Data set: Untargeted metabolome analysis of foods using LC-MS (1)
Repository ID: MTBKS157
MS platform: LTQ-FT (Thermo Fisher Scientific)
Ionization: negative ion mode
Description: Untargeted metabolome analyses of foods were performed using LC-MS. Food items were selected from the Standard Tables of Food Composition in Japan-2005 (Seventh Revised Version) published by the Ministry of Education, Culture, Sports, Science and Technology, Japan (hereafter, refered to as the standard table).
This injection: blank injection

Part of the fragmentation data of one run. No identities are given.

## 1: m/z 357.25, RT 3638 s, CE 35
mz,intensity
339.18,100
310.91,15
341.34,12
312.87,7
329.11,4
314.27,4
315.33,3
283.28,3

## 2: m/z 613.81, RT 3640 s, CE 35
mz,intensity
488.16,100
566.90,91
595.41,81
569.24,67
541.00,51
594.73,48
604.61,44
545.13,44
291.74,41
431.37,40
412.14,38
546.06,30
481.74,30
583.30,30
429.19,28
517.19,27
226.99,27
505.33,24
346.28,24
232.23,24
336.23,22
568.53,21
591.80,21
523.16,18
596.04,18
565.66,17
515.01,16
453.58,16
578.45,15
579.39,15
447.16,15
581.88,14
570.59,13
518.10,12
525.36,11
567.52,10

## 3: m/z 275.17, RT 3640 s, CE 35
mz,intensity
257.24,100

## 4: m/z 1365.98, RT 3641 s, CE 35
mz,intensity
1365.77,100
1205.92,60
438.80,36

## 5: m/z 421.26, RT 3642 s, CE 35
mz,intensity
375.18,100
403.01,80
376.94,55
391.49,54
339.45,34
403.93,32
357.50,29
336.97,25
386.10,25
325.12,24
272.85,23
341.30,22
277.26,22
383.20,21
404.93,18
289.31,17
285.32,16
253.10,16
384.76,14
263.08,14
333.30,11
255.23,10
412.04,9
271.47,8
361.32,7
279.94,7
359.24,6
244.96,6
395.13,6
317.27,5
354.15,5
371.54,5

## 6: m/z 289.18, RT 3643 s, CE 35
mz,intensity
271.27,100

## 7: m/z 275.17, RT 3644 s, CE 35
mz,intensity
257.18,100
231.06,3

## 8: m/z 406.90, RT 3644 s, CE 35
mz,intensity
311.03,100
389.38,59
293.00,23
388.63,22
360.38,8
371.21,8
361.23,7
369.29,5
383.50,3
391.30,3

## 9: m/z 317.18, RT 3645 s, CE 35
mz,intensity
299.22,100
281.35,9
283.27,6
273.13,5
255.21,3

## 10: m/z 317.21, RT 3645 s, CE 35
mz,intensity
299.27,100
281.26,14
255.23,4

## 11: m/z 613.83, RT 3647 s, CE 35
mz,intensity
595.42,100
567.61,75
596.30,57
341.14,21
425.25,20
441.42,18
223.86,18
346.98,17
551.14,15
524.49,14
468.19,14
443.16,13
517.04,12
569.45,12
540.90,11
351.72,11
525.13,10
523.25,10
503.13,10
574.95,9
539.24,8
613.78,7
298.35,6
253.40,6
545.09,6
476.17,4

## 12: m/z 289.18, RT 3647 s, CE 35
mz,intensity
271.32,100
273.26,6
245.08,5
253.06,4

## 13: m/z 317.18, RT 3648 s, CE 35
mz,intensity
299.29,100
281.28,14
255.21,4
273.64,4

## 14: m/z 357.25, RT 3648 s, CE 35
mz,intensity
339.29,100
311.09,34
341.43,17
323.31,12
315.42,9
313.06,7
297.30,6
289.40,6
321.34,6
215.03,5
314.18,5
299.07,4
257.34,4
287.02,4
171.07,4
327.07,3

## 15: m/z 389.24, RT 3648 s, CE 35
mz,intensity
371.24,100
353.21,36
343.15,31
295.56,19
275.15,18
317.29,14
293.06,11
329.42,11
345.11,9
372.92,8
269.08,6
187.45,6
217.79,6
372.07,6
335.48,6
145.16,6
303.47,6
373.96,5
199.12,5
257.13,5
325.41,5
254.99,4
319.35,4
273.11,4
383.10,3
243.24,3
352.08,3
299.21,3
253.15,3
327.03,3

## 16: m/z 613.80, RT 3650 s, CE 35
mz,intensity
567.07,100
509.50,96
570.75,89
577.13,88
578.17,88
559.04,80
570.04,69
595.60,66
565.69,57
381.90,50
443.71,42
613.71,42
415.93,40
553.44,39
377.00,38
550.05,37
483.04,35
596.28,34
554.33,30
545.08,29
396.90,25
269.24,20
306.39,20
323.08,19
568.48,17
540.31,17
518.05,16
551.98,13

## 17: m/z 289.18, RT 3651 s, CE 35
mz,intensity
271.17,100

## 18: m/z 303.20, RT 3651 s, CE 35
mz,intensity
285.21,100
257.02,7
287.43,3

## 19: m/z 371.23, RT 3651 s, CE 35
mz,intensity
353.30,100
335.25,9
325.36,8
327.18,7
343.24,5
362.40,5
287.08,5
309.47,5
355.07,4
313.22,4
357.94,3
311.28,3

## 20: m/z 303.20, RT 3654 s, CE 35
mz,intensity
285.22,100

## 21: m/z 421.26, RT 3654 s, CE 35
mz,intensity
375.19,100
403.23,74
357.32,34
385.27,34
353.11,23
393.03,15
177.20,15
384.11,14
279.15,13
339.45,13
401.49,12
362.47,11
325.51,11
271.83,11
359.13,10
328.02,9
271.01,8
247.26,8
343.65,7
390.77,7
350.00,6
342.92,6
285.43,6
201.09,5
224.08,5
284.06,5
386.43,5
323.53,4
407.25,3

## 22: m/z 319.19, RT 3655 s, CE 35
mz,intensity
301.23,100
257.14,22
282.99,12
275.26,8
273.11,6

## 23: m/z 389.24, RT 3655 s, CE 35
mz,intensity
371.28,100
352.98,30
343.09,22
292.96,18
345.58,15
301.09,9
326.99,9
283.22,9
352.24,8
261.28,8
223.15,8
372.22,8
213.27,8
346.21,7
303.26,7
299.11,6
245.16,5
274.96,5
297.37,5
287.32,4
335.41,4
373.30,4
321.34,4

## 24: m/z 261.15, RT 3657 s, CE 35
mz,intensity
243.13,100
245.21,3

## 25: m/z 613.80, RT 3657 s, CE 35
mz,intensity
595.54,100
566.84,43
604.24,43
598.41,41
568.08,29
585.98,26
501.88,25
469.62,19
518.67,18
515.98,15
316.98,14
596.85,13
442.24,12
462.05,12
344.06,11
444.16,9
591.59,8
581.30,7
396.61,6
468.63,6
567.46,6
517.65,5
300.86,5

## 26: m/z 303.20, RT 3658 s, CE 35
mz,intensity
285.29,100
258.99,4
241.11,3

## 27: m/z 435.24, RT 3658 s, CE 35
mz,intensity
417.21,100
389.07,98
419.20,44
366.88,39
391.29,35
400.23,34
235.18,23
288.87,21
355.21,21
287.18,19
392.12,18
231.31,17
347.16,15
420.22,15
199.27,12
372.10,12
399.24,12
390.07,11
220.81,11
238.90,11
284.88,10
342.88,9
337.19,9
403.74,9
242.93,9
376.07,8
398.10,7
375.24,6
345.22,6
381.13,5
282.35,5
353.40,5
277.13,4
257.30,4
435.32,4
267.38,3

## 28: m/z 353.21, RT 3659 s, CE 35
mz,intensity
335.23,100
337.29,12
309.31,10
307.16,10
262.98,7
259.21,7
257.02,5
229.32,4
295.30,4
215.12,4
255.28,4
225.36,4
293.10,3

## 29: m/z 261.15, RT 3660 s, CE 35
mz,intensity
243.15,100

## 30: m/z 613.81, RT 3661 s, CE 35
mz,intensity
595.62,100
567.33,39
590.25,29
517.13,27
578.14,27
335.26,26
303.17,23
365.46,22
400.13,22
581.49,19
575.47,18
357.35,18
533.53,15
605.00,13
522.65,12
573.98,12
427.04,10
503.74,9
596.35,8
585.66,8
568.26,7
339.37,6
341.21,6
588.15,6
189.11,5
599.03,4
475.47,4
